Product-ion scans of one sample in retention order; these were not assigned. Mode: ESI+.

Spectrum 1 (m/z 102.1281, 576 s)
- major (> 30 %): 60.048 60.085 102.130
- moderate (5–30 %): 58.068 74.098

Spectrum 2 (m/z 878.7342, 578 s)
- major (> 30 %): 878.724
- moderate (5–30 %): 533.454 559.473 573.490 621.488 861.692
- minor (≤ 5 %): 575.517 577.510 581.453 875.956

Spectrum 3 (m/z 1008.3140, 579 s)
- major (> 30 %): 1008.311
- minor (≤ 5 %): 59.062 923.713 948.710 963.758 978.544 1005.564

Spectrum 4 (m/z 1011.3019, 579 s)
- major (> 30 %): 1011.312
- minor (≤ 5 %): 88.114 295.100 347.206 373.197 373.216 687.496

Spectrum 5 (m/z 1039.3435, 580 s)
- major (> 30 %): 1039.340
- moderate (5–30 %): 74.099 971.712 986.741 986.777
- minor (≤ 5 %): 88.114 973.720 985.757 1003.729 1035.504

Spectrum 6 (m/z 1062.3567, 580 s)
- major (> 30 %): 1062.355
- minor (≤ 5 %): 100.113 357.075 647.513 895.668 1002.553 1059.378

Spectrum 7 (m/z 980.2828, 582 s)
- major (> 30 %): 980.279
- moderate (5–30 %): 281.051 355.070 429.089 503.107
- minor (≤ 5 %): 221.084 341.018 415.035 963.253 963.727

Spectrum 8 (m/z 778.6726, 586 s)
- major (> 30 %): 743.622 778.667
- moderate (5–30 %): 221.049 461.292 473.331 507.441 725.612 760.657 761.619 761.648

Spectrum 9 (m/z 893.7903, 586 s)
- major (> 30 %): 547.473 548.477 573.488 574.492 622.493 876.715
- moderate (5–30 %): 595.473 596.477 621.489 648.505

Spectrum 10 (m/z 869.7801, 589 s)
- major (> 30 %): 571.471 572.476 573.489 574.491 597.487 598.491 852.717
- moderate (5–30 %): 576.508 600.503 602.521

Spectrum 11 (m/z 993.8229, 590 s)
- major (> 30 %): 647.506 648.507
- moderate (5–30 %): 221.083 281.052 295.101 369.123 672.508 696.510 976.748 977.307

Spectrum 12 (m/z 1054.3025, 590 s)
- major (> 30 %): 1054.295
- moderate (5–30 %): 221.084 281.051 341.018 355.069 415.037 429.088 503.107 577.127 1037.270

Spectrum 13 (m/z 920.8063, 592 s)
- major (> 30 %): 573.488 574.492 575.496 601.517 623.501 649.512 903.739
- moderate (5–30 %): 599.502 622.492 648.505

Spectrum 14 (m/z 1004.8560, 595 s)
- major (> 30 %): 1004.861
- moderate (5–30 %): 102.130 599.511 647.516 927.722 944.789
- minor (≤ 5 %): 100.114 291.202 623.508 909.707

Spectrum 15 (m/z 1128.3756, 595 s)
- major (> 30 %): 281.052 355.071 429.090 503.109 1111.293
- moderate (5–30 %): 221.085 295.104 341.019 369.124 415.039

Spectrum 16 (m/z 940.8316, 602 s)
- major (> 30 %): 940.828
- moderate (5–30 %): 88.113
- minor (≤ 5 %): 577.521 579.534 603.542 625.528 627.554 629.557 641.518 923.775

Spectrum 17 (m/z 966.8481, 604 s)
- major (> 30 %): 966.850
- moderate (5–30 %): 88.113
- minor (≤ 5 %): 373.201 575.502 577.534 603.531 621.479 901.724 901.765 949.753

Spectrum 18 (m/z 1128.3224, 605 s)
- major (> 30 %): 1128.314
- moderate (5–30 %): 221.084 281.051 341.018 355.070 429.089 503.108 1111.288
- minor (≤ 5 %): 295.104 577.126

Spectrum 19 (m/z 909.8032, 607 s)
- major (> 30 %): 563.502 564.507 892.749
- moderate (5–30 %): 576.505 589.521 590.525 610.493 624.505 636.509 650.522

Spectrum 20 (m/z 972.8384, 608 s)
- major (> 30 %): 625.521 627.536 651.536 955.778
- moderate (5–30 %): 647.502 649.519 653.549 673.521 675.534 699.534

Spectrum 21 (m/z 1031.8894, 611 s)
- major (> 30 %): 1031.887
- moderate (5–30 %): 936.561 996.678
- minor (≤ 5 %): 100.114 102.125 822.473 877.709 948.613 966.584 971.714

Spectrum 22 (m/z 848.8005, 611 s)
- major (> 30 %): 549.487 551.499 574.490 575.502 577.516
- moderate (5–30 %): 550.494 552.507 576.507 603.530 831.733

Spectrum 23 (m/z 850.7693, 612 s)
- major (> 30 %): 850.777
- moderate (5–30 %): 550.490 551.496 552.513 575.500 576.509 577.511 578.521 579.524
- minor (≤ 5 %): 553.511

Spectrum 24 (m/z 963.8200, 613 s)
- major (> 30 %): 963.809
- moderate (5–30 %): 878.729 903.741
- minor (≤ 5 %): 59.063 601.518 905.750

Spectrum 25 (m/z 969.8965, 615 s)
- major (> 30 %): 88.113
- moderate (5–30 %): 89.116 599.504 601.521 903.755

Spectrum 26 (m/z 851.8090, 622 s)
- major (> 30 %): 552.506 553.510 576.509 577.514 578.517
- moderate (5–30 %): 551.495 554.512 575.505 579.526 580.530

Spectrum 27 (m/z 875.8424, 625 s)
- major (> 30 %): 575.503 576.506 577.518 578.521 601.519 602.522 858.764
- moderate (5–30 %): 574.492 603.536 604.537

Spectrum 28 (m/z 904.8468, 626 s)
- major (> 30 %): 603.526 604.533 605.538 606.545 887.791
- moderate (5–30 %): 601.521 602.519 607.551
- minor (≤ 5 %): 577.518 630.553

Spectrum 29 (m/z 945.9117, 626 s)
- major (> 30 %): 88.113
- moderate (5–30 %): 89.117
- minor (≤ 5 %): 632.571

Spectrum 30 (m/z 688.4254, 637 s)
- major (> 30 %): 369.350
- moderate (5–30 %): 369.383 503.300
- minor (≤ 5 %): 149.138 221.083

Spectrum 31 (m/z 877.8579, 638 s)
- major (> 30 %): 576.509 577.521 578.523 580.539 603.536 604.540
- moderate (5–30 %): 575.506 579.536 606.554 860.781

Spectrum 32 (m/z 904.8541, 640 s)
- major (> 30 %): 603.532 604.538 605.546 631.563
- moderate (5–30 %): 575.500 577.518 602.523 606.552 607.559 887.798

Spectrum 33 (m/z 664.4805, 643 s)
- major (> 30 %): 369.352 577.427 608.404 629.538 647.438
- moderate (5–30 %): 277.220 496.286 552.327 552.350 607.389

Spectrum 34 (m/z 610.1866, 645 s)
- major (> 30 %): 355.071 610.182
- moderate (5–30 %): 221.086 266.996 281.051 400.979 415.034
- minor (≤ 5 %): 326.973 371.106 550.000

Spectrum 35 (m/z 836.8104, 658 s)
- major (> 30 %): 537.524 563.542 565.554 836.801
- moderate (5–30 %): 184.074 535.509 549.490 577.518 591.574 819.781

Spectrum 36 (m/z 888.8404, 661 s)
- major (> 30 %): 589.556 591.572 593.585 888.832
- moderate (5–30 %): 573.488 587.544 601.520 615.570 617.588 871.811

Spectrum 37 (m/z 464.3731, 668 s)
- major (> 30 %): 74.099 464.371
- moderate (5–30 %): 88.112 102.130 343.005 343.028 381.215 431.081 447.098 447.119

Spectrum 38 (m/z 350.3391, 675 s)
- major (> 30 %): 350.343
- moderate (5–30 %): 88.114
- minor (≤ 5 %): 86.100 112.080 123.084 137.032 154.126 332.957 332.990 333.223

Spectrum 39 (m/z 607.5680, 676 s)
- major (> 30 %): 607.571
- minor (≤ 5 %): 57.073 85.103 88.112 99.116 520.326 551.328

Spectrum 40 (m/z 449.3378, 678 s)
- major (> 30 %): 59.062 449.343
- moderate (5–30 %): 88.113 102.131
- minor (≤ 5 %): 178.015 265.130 291.134 304.118 367.148 389.055

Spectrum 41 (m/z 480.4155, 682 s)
- major (> 30 %): 88.113 89.116

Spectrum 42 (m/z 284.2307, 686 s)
- major (> 30 %): 88.113 284.234
- moderate (5–30 %): 84.086 155.085 159.108 159.144 163.964 177.103 199.177 267.117

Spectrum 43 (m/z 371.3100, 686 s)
- major (> 30 %): 88.115 129.054 355.065
- moderate (5–30 %): 59.063 119.089 199.940 250.877 266.991 266.999 355.106

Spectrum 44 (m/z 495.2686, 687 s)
- major (> 30 %): 413.268
- moderate (5–30 %): 301.142 495.272

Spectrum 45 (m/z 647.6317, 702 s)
- major (> 30 %): 647.634
- minor (≤ 5 %): 57.034 57.071 71.089 587.148 645.493

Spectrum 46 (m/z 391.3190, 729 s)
- major (> 30 %): 149.024
- moderate (5–30 %): 167.034 279.160

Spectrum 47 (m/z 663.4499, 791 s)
- major (> 30 %): 495.270 607.392 663.454
- moderate (5–30 %): 439.204 551.329 562.402 576.421
- minor (≤ 5 %): 102.129 383.145 645.212

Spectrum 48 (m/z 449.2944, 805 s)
- major (> 30 %): 59.063 449.288
- minor (≤ 5 %): 102.128

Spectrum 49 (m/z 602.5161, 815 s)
- major (> 30 %): 88.113 602.510
- moderate (5–30 %): 212.116 525.223
- minor (≤ 5 %): 417.265

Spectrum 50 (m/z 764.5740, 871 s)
- major (> 30 %): 764.574
- moderate (5–30 %): 102.129 579.536
- minor (≤ 5 %): 88.114 413.269 600.835 663.452

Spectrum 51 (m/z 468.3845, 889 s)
- major (> 30 %): 283.175 468.389
- moderate (5–30 %): 88.113 133.086 451.363
- minor (≤ 5 %): 89.059 102.130 177.113 381.216

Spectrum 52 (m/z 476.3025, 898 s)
- major (> 30 %): 476.309
- moderate (5–30 %): 88.114 313.280 364.176 441.326 459.272
- minor (≤ 5 %): 86.095 86.100 102.126 459.294

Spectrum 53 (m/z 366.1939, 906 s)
- major (> 30 %): 88.114 279.094
- moderate (5–30 %): 201.047 263.018

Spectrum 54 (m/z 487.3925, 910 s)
- major (> 30 %): 88.114
- moderate (5–30 %): 59.064 97.076 102.126 329.241 339.155

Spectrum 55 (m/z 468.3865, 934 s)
- major (> 30 %): 283.176 468.386
- moderate (5–30 %): 88.114 89.061 102.130 133.085 177.114 451.367
- minor (≤ 5 %): 260.014 408.202

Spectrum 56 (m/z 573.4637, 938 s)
- major (> 30 %): 573.465
- moderate (5–30 %): 59.063 453.179 513.226
- minor (≤ 5 %): 88.111 253.982 413.269 415.281 513.191 556.340

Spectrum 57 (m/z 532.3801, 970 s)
- major (> 30 %): 329.216 515.414 532.383
- moderate (5–30 %): 143.016 515.354

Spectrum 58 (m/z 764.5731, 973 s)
- major (> 30 %): 764.575
- moderate (5–30 %): 102.128 579.536

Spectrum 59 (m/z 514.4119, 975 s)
- major (> 30 %): 88.113 413.266 514.414
- minor (≤ 5 %): 102.128

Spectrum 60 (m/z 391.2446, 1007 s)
- major (> 30 %): 149.023
- moderate (5–30 %): 167.034 279.159

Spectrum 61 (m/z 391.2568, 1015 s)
- major (> 30 %): 149.024
- moderate (5–30 %): 167.034 279.160

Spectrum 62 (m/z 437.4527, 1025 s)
- major (> 30 %): 88.113 377.198 437.446
- moderate (5–30 %): 149.022 150.027 256.965 350.338 377.238 392.290 420.334

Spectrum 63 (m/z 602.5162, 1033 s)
- major (> 30 %): 88.113 602.515
- moderate (5–30 %): 212.119
- minor (≤ 5 %): 416.245 417.259 525.219 525.886

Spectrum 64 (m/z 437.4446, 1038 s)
- major (> 30 %): 88.113 437.448
- moderate (5–30 %): 149.022 150.028 256.965 350.344 377.201 377.251 392.288 402.241

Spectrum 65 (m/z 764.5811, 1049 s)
- major (> 30 %): 764.574
- moderate (5–30 %): 102.129 579.537
- minor (≤ 5 %): 413.268

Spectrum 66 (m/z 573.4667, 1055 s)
- major (> 30 %): 573.466
- moderate (5–30 %): 59.062 453.185
- minor (≤ 5 %): 102.127 413.266 414.272 513.226 556.421

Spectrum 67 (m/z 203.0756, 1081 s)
- major (> 30 %): 82.999 101.009 143.055
- moderate (5–30 %): 119.020 143.020 161.967 203.079
- minor (≤ 5 %): 101.949 161.013

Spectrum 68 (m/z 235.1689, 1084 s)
- major (> 30 %): 235.168
- moderate (5–30 %): 98.977 157.018 174.938 179.108 216.953 216.981
- minor (≤ 5 %): 57.073 175.005 193.091

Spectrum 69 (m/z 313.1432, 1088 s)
- major (> 30 %): 91.055 149.024 313.143
- moderate (5–30 %): 205.085 239.069
- minor (≤ 5 %): 234.899 271.938

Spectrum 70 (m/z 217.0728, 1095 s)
- major (> 30 %): 98.976 157.018
- moderate (5–30 %): 54.988 71.953 114.917 158.013

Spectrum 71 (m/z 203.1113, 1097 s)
- major (> 30 %): 82.999 101.008 143.055 203.110
- moderate (5–30 %): 143.020
- minor (≤ 5 %): 161.066 161.968

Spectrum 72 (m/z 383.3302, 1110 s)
- major (> 30 %): 383.332
- moderate (5–30 %): 130.933 172.980 218.946 322.992
- minor (≤ 5 %): 112.923 174.922 256.965 278.969 339.007

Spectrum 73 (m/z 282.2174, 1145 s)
- major (> 30 %): 180.977 282.215
- moderate (5–30 %): 98.975 101.972 127.087 162.004 199.145 223.107 240.169 264.205

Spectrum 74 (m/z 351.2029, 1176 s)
- major (> 30 %): 127.086 197.129 244.933 254.875 268.175 272.888 309.154 309.191 332.858
- moderate (5–30 %): 332.918

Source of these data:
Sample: run type: pooled QC
Project: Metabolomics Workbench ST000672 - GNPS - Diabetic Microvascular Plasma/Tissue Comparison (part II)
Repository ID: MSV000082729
